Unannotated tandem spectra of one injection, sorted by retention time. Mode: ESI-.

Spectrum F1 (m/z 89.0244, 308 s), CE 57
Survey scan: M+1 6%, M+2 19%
(64.9881 5) / (89.0245 100)

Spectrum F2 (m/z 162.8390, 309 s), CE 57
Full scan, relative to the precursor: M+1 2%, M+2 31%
(77.0914 1) / (84.0868 1) / (92.9956 2) / (118.9923 4) / (142.9923 1) / (148.0524 1) / (162.8391 100)

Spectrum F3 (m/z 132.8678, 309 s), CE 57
(62.2286 2) / (68.2499 2) / (132.8678 100)

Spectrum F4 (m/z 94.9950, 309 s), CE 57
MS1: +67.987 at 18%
(52.6286 12) / (55.5052 14) / (63.4082 13) / (72.2893 13) / (76.9700 29) / (94.9949 100)

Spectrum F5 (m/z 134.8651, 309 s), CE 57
(53.6776 2) / (56.5978 2) / (60.5821 2) / (65.3172 2) / (67.6020 2) / (105.2280 2) / (109.7343 3) / (110.2829 3) / (118.4473 3) / (134.8653 100)

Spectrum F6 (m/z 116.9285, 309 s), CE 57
(73.0294 7) / (99.9258 72) / (103.6267 3) / (116.9285 100)

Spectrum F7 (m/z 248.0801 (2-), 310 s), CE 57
(71.1944 8) / (79.9573 48) / (153.2254 7) / (169.9852 9) / (170.0034 8) / (176.9934 22) / (184.0010 33) / (184.9910 16) / (248.0799 100) / (337.7403 10)

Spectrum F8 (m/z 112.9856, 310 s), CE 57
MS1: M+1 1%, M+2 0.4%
(68.9957 100) / (112.9855 3)

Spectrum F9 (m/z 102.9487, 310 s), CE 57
(51.0682 35) / (52.4698 44) / (58.8074 40) / (60.2882 42) / (70.6912 37) / (87.9254 100)

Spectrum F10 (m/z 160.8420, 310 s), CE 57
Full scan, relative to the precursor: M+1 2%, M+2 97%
(57.9566 1) / (116.9282 1) / (139.8791 1) / (160.8421 100)

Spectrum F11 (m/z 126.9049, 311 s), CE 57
(126.8818 6) / (126.9049 100) / (126.9270 1) / (126.9351 1)

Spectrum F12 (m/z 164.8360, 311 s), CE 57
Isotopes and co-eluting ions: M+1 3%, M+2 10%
(65.2681 2) / (69.8111 2) / (97.0877 2) / (106.6382 2) / (106.7528 2) / (116.9959 4) / (164.8360 100)

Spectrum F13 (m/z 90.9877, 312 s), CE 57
(59.8585 100) / (62.0052 96) / (67.1459 98) / (67.1838 97) / (73.5391 88)

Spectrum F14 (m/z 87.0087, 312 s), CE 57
(79.8792 68) / (87.0088 100)

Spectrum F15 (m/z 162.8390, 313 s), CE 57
(70.0108 1) / (92.9958 1) / (118.9925 2) / (119.0493 1) / (142.9940 1) / (162.8391 100)

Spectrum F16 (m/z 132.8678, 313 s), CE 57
(58.9359 2) / (111.0623 3) / (130.8585 3) / (132.8678 100)

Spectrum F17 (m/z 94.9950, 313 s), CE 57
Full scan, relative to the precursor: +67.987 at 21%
(67.0300 20) / (76.9702 26) / (94.9950 100)

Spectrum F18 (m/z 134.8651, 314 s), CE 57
(75.2010 2) / (76.3848 2) / (134.8653 100)

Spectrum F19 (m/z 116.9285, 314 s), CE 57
(62.0477 3) / (73.0293 10) / (96.8937 3) / (99.9258 60) / (104.9184 3) / (116.9284 100)

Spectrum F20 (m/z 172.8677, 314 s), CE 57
(63.4774 4) / (74.2154 4) / (104.9952 4) / (105.4791 4) / (128.8781 100) / (152.9967 5)

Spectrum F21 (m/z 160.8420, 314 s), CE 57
(116.9289 1) / (160.8420 100)

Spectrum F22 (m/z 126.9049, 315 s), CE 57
(62.0525 1) / (126.9049 100)

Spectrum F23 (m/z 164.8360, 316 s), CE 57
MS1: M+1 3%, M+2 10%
(66.9390 2) / (72.0064 2) / (121.0295 2) / (140.9942 2) / (153.8606 2) / (164.8361 100)

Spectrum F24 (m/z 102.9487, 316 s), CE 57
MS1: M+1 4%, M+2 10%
(51.0873 45) / (56.2227 45) / (68.8657 40) / (73.6801 36) / (86.1719 54) / (87.9252 100) / (96.4459 45)

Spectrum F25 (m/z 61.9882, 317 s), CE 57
(61.9882 100)

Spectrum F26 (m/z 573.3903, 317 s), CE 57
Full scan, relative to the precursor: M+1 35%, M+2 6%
(78.9590 45) / (99.8573 6) / (152.9950 8) / (288.2930 93) / (504.1974 7) / (513.3707 100)

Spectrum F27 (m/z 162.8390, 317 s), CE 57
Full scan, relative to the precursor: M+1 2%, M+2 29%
(92.9956 2) / (118.9926 2) / (142.9929 1) / (162.8391 100)

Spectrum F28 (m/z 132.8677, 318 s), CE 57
(66.9507 2) / (75.9254 2) / (81.9630 2) / (132.8678 100)

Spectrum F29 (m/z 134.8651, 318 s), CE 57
(61.9407 2) / (125.0111 2) / (134.8653 100)

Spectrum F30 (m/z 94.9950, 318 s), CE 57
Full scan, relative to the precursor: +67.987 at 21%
(51.0538 14) / (76.9701 19) / (81.1093 14) / (94.9951 100)

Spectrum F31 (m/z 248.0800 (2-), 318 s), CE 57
(79.9574 39) / (108.0213 3) / (176.9934 3) / (184.0016 70) / (184.5036 8) / (191.0097 5) / (200.4993 3) / (223.0759 4) / (248.0800 100) / (287.0396 9)

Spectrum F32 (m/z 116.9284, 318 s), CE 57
(56.6390 3) / (59.1342 3) / (73.0294 5) / (99.9259 57) / (111.2154 3) / (111.5338 4) / (116.9284 100)

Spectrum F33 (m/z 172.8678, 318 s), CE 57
(104.9958 4) / (127.8706 5) / (128.8779 100) / (154.9479 6) / (155.9532 3)

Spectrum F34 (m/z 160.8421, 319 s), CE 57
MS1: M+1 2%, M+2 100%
(116.9283 1) / (160.8421 100)

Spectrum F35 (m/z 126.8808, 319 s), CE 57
(126.8822 5) / (126.9049 100) / (126.9365 1)

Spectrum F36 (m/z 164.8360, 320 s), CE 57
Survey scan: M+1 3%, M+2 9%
(55.2615 1) / (61.3613 2) / (63.7526 2) / (108.1443 2) / (112.2505 2) / (151.6323 2) / (164.8361 100)

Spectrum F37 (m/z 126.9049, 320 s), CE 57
(125.8729 1) / (126.8815 6) / (126.9049 100) / (126.9347 2)

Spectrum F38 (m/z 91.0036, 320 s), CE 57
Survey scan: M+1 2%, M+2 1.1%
(75.8064 100)

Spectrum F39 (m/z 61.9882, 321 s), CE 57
(61.9882 100)

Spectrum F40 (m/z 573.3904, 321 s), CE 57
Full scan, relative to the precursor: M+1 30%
(57.0412 4) / (78.9590 39) / (152.9956 3) / (168.0426 4) / (224.0694 4) / (288.2924 62) / (288.3290 3) / (513.3693 100)

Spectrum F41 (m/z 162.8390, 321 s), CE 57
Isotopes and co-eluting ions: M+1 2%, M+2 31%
(92.9957 1) / (104.9232 1) / (118.9927 2) / (162.8391 100)

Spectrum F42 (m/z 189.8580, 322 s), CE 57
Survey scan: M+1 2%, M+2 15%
(61.9882 33) / (101.9515 7) / (143.8650 100) / (145.9415 5) / (161.8757 60) / (189.8580 17)

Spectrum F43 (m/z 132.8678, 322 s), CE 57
(58.7198 2) / (111.7374 2) / (132.8678 100)

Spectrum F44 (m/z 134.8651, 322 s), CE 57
(54.5330 2) / (55.9332 2) / (68.1677 2) / (95.8160 2) / (103.4341 2) / (113.6799 2) / (123.8557 2) / (134.8653 100)

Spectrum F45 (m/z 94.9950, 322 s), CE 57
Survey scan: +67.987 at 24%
(52.9884 13) / (70.8859 16) / (76.9699 26) / (86.9126 15) / (94.9950 100)

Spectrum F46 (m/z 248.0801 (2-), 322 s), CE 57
(79.9574 29) / (108.0215 4) / (176.9939 4) / (184.0016 71) / (184.5037 10) / (191.0100 4) / (200.4996 4) / (248.0800 100) / (287.0381 7) / (397.6008 2)

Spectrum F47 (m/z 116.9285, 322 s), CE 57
(73.0294 11) / (95.8880 3) / (99.9258 62) / (116.9285 100)

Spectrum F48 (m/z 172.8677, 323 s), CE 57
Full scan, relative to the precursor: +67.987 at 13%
(104.9958 5) / (128.8780 100) / (132.9905 4) / (154.9472 6)

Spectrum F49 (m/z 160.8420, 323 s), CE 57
(116.9279 1) / (160.8421 100)

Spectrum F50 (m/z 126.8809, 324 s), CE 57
(76.0317 19) / (126.8822 100)

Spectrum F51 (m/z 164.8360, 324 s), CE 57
(58.7197 1) / (109.7572 1) / (110.8215 1) / (112.7759 1) / (112.8168 1) / (135.1140 1) / (164.8361 100)

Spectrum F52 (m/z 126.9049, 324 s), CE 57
(92.0707 1) / (126.9049 100)

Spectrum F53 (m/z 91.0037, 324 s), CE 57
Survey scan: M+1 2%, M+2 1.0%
(50.2835 100)

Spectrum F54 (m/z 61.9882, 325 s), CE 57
(61.9882 100)

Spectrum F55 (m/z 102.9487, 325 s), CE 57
(59.6152 39) / (60.6196 39) / (87.9252 100)

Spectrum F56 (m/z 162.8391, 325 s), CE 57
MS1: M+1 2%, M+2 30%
(50.0143 1) / (61.9882 1) / (73.0874 1) / (92.9954 1) / (118.9923 2) / (142.9925 1) / (162.8391 100)

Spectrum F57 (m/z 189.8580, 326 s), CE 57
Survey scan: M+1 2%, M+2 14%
(61.9882 35) / (101.9516 6) / (143.8650 100) / (145.9416 4) / (161.8757 57) / (189.8578 13)

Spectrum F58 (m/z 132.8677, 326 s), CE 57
(57.3177 2) / (65.6919 2) / (74.0631 2) / (83.9991 2) / (87.6901 2) / (132.8678 100)

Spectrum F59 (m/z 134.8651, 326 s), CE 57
(58.7809 2) / (85.2052 2) / (92.2230 2) / (117.1342 2) / (134.8653 100)

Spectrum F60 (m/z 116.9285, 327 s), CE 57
(73.0295 4) / (99.9257 72) / (116.9284 100)

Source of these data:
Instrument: Thermo Q Exactive HF hybrid Orbitrap
Run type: blank
Data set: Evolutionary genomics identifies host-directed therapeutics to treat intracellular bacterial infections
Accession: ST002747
